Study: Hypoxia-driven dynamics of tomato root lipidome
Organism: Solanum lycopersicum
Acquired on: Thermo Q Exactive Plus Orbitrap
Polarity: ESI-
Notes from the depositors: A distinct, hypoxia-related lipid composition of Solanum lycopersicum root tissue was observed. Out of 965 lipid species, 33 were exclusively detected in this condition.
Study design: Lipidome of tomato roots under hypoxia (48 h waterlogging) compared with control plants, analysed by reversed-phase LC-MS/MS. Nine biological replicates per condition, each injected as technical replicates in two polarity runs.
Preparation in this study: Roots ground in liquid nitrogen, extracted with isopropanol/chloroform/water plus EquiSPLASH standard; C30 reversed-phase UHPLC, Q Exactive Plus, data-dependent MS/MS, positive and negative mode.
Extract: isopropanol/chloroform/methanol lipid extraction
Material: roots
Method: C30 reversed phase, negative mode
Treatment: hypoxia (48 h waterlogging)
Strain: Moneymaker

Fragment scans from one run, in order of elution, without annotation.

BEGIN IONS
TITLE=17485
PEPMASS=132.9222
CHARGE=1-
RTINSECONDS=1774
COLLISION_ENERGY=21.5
100.9321 58
115.9194 999
132.9221 154
END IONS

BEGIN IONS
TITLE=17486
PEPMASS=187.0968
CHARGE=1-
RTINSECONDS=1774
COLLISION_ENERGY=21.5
59.0122 19
125.0959 461
126.0996 27
142.8969 48
143.0704 19
143.8979 83
158.8918 112
159.8928 114
187.0969 999
END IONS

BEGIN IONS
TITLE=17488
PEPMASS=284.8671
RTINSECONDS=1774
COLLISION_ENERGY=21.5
112.9842 64
158.8894 125
252.8770 999
END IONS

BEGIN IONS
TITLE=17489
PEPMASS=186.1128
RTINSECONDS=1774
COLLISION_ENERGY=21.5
125.0958 538
127.8884 29
139.8877 29
142.8969 88
158.8921 102
186.1127 999
END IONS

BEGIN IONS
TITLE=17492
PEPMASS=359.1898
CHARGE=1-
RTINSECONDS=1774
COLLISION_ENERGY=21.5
112.9846 307
156.1064 217
233.1660 999
239.8389 233
295.1817 371
END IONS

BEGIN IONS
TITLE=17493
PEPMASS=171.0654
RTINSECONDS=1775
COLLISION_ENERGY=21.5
59.0125 71
68.9940 109
74.9605 303
76.9560 694
99.0802 67
102.9553 79
106.8943 56
108.1312 55
109.0646 103
112.9842 999
125.0956 60
126.8798 94
127.0751 858
127.1114 128
134.8642 78
136.8611 82
141.0538 57
171.0653 490
END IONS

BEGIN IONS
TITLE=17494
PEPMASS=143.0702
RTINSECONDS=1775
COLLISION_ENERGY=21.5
51.0752 238
53.9376 246
61.9869 321
71.0891 999
113.9253 293
END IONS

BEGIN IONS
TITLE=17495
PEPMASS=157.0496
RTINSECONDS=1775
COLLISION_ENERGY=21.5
89.0230 280
98.9377 381
99.9242 46
111.0030 67
113.0595 607
113.9248 999
157.0494 211
END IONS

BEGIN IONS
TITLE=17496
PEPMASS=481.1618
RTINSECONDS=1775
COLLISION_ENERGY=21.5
59.0122 79
85.9525 43
347.1773 999
409.3098 74
END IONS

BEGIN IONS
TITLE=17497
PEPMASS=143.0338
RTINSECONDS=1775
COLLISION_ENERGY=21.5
61.9870 547
99.0436 674
99.9243 497
113.9248 999
END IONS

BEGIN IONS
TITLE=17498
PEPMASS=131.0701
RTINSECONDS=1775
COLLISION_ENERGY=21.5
85.0643 396
87.0436 999
99.9242 137
113.0229 117
113.9245 303
131.0700 632
END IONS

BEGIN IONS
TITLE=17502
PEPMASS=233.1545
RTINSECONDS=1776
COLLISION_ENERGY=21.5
83.0489 16
97.0643 16
112.9841 106
120.0804 14
137.0027 16
138.9988 275
144.9517 15
158.8927 16
159.0651 31
159.8929 20
176.9419 15
188.9421 43
200.8654 31
200.9397 62
201.8641 25
201.9398 60
233.1518 999
END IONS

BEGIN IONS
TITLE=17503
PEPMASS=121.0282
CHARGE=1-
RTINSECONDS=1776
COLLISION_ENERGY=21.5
61.9868 18
94.0283 32
121.0281 999
END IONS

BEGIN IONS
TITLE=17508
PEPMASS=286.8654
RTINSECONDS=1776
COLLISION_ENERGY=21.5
69.9737 70
69.9780 118
112.9842 112
160.8873 110
254.8753 999
286.8646 57
END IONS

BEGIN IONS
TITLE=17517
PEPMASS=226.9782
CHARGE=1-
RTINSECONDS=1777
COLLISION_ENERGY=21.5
68.9942 76
112.9842 999
END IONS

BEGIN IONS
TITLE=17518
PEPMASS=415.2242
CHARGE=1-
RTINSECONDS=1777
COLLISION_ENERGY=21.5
52.0222 999
112.9840 992
124.9365 931
131.8963 962
END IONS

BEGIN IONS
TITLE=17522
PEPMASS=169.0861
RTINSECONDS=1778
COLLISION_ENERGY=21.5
71.0486 88
125.0592 97
125.0958 999
134.8640 63
134.8929 41
169.0860 449
END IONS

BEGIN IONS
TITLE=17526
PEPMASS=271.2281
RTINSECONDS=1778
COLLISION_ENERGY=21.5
112.9842 999
271.2278 805
END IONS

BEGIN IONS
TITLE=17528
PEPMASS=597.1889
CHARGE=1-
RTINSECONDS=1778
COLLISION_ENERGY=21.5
100.9321 134
112.9841 184
115.9193 367
158.9744 999
465.5120 41
480.5771 46
519.8480 41
END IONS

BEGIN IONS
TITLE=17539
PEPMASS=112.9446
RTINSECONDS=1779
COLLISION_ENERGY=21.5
68.9942 999
END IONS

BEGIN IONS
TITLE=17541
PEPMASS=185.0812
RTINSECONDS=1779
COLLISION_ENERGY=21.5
97.0642 94
123.0802 108
125.0961 313
138.8898 101
140.8987 733
141.0909 960
156.8938 999
167.0700 65
185.0815 748
END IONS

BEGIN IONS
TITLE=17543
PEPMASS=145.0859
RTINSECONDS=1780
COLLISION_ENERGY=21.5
83.0487 529
93.8684 48
99.0801 221
100.9322 541
101.0594 585
102.0329 56
115.9195 999
116.9197 122
116.9269 77
145.0861 369
END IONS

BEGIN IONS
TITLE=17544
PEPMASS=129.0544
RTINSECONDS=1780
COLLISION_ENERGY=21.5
61.9870 330
83.0484 155
84.9828 139
85.0280 999
88.1099 138
129.0538 235
END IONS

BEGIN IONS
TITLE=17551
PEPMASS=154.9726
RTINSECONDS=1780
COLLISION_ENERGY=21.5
58.9900 109
60.9856 281
68.9942 173
112.9842 999
END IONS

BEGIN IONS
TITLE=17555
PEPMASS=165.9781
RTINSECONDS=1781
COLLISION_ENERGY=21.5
122.0236 16
122.0318 16
165.9781 999
END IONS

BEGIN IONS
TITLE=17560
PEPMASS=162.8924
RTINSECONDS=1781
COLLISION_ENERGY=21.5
68.9633 16
70.0342 150
70.0384 32
83.9234 16
115.1410 16
118.9916 45
119.0124 17
119.0490 68
120.0434 14
162.8926 999
END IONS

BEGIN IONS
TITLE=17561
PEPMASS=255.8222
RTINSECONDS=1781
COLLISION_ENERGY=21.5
112.9842 381
161.8884 521
219.8450 999
255.8218 152
END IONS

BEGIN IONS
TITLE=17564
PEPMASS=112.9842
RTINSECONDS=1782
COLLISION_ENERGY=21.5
68.9942 999
112.9842 92
END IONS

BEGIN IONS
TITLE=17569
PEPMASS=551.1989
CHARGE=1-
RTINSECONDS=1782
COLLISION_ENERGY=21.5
68.9943 98
112.9842 999
END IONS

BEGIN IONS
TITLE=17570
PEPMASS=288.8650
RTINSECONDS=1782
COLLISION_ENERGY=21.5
162.8873 111
256.8750 999
END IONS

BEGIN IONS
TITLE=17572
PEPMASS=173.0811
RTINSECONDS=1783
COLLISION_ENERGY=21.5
59.0123 60
76.9575 27
78.9529 59
111.0802 556
112.9841 118
127.1114 39
128.8798 29
129.0545 37
129.0908 50
129.8779 86
173.0809 999
END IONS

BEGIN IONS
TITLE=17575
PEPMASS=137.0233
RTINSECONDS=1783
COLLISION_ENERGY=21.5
93.0331 952
93.0443 151
108.0202 251
108.8983 73
137.0234 999
END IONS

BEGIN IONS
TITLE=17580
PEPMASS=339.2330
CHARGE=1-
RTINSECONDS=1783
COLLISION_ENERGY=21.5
163.1116 39
339.2330 999
END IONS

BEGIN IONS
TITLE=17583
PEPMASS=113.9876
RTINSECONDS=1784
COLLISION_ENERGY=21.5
57.0330 46
59.0487 54
68.9943 999
69.9976 865
113.9876 207
END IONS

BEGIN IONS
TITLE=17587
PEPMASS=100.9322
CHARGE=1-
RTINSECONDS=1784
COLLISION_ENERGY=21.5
57.0331 48
73.9302 18
100.9321 999
END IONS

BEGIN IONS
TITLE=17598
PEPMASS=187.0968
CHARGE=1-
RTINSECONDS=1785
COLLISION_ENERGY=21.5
99.9243 27
125.0958 537
126.0994 34
142.8967 59
143.8976 79
158.8921 112
159.8928 145
169.0865 26
187.0969 999
END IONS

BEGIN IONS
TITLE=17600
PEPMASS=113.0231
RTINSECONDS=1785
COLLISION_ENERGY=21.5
68.9942 999
END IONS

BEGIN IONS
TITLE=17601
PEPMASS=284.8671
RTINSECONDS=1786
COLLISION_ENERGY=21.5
112.9842 72
158.8891 114
252.8772 999
END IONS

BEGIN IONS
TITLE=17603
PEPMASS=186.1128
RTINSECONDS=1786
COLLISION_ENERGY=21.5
125.0959 594
126.0993 24
142.8968 73
158.8919 115
186.1127 999
END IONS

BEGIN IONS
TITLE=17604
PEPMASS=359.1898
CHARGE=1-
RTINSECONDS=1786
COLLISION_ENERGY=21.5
112.9842 660
233.1661 999
270.8087 291
295.1814 593
343.0767 296
359.1851 406
END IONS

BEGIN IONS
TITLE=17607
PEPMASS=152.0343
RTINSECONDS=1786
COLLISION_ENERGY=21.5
78.9573 44
108.0443 52
109.0285 32
109.0647 27
122.0359 54
152.0342 999
END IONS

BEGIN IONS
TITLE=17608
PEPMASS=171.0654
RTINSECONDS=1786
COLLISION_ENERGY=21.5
59.0122 59
68.9940 86
70.0252 59
71.0911 284
74.9605 291
76.9560 481
102.9551 49
109.0644 159
111.0801 72
112.9842 999
127.0751 915
127.1119 121
166.0676 48
171.0651 407
END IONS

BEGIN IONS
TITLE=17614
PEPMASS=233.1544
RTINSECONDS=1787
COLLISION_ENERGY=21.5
83.0487 19
97.0647 19
112.9843 96
137.0026 20
138.9989 299
157.8845 13
158.8933 22
159.0651 32
159.8933 19
188.9425 64
200.8664 49
200.9390 71
201.8652 36
201.9401 66
215.1554 14
233.1553 999
END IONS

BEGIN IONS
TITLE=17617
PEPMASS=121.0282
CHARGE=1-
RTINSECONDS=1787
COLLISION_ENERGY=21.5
57.0554 19
61.9866 20
94.0285 42
121.0282 999
END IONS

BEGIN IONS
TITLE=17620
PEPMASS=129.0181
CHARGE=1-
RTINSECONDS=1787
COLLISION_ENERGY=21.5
61.9867 398
85.0282 999
94.8832 148
101.0229 179
129.0177 798
END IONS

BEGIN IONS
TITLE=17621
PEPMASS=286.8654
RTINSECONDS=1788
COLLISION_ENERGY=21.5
69.9744 126
69.9787 92
112.9842 106
160.8875 108
254.8753 999
END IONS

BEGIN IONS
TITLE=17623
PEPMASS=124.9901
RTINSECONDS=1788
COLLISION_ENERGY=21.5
56.9340 101
70.0738 999
73.0420 95
96.9586 829
124.9899 753
END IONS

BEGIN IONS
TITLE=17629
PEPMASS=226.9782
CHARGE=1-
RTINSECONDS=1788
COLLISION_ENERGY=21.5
68.9942 80
112.9842 999
END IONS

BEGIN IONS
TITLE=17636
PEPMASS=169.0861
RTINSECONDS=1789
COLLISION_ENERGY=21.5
71.0487 117
97.0645 48
125.0595 82
125.0958 999
126.0989 42
134.8638 70
169.0862 433
END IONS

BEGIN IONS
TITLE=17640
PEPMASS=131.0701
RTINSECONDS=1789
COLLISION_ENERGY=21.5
51.9165 103
69.0331 100
70.0752 999
85.0642 373
87.0437 846
88.0174 91
99.9245 143
102.9531 121
113.0229 140
113.9249 233
131.0702 444
END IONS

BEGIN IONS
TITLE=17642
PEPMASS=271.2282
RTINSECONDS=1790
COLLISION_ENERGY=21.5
68.9942 38
112.9842 891
271.2281 999
END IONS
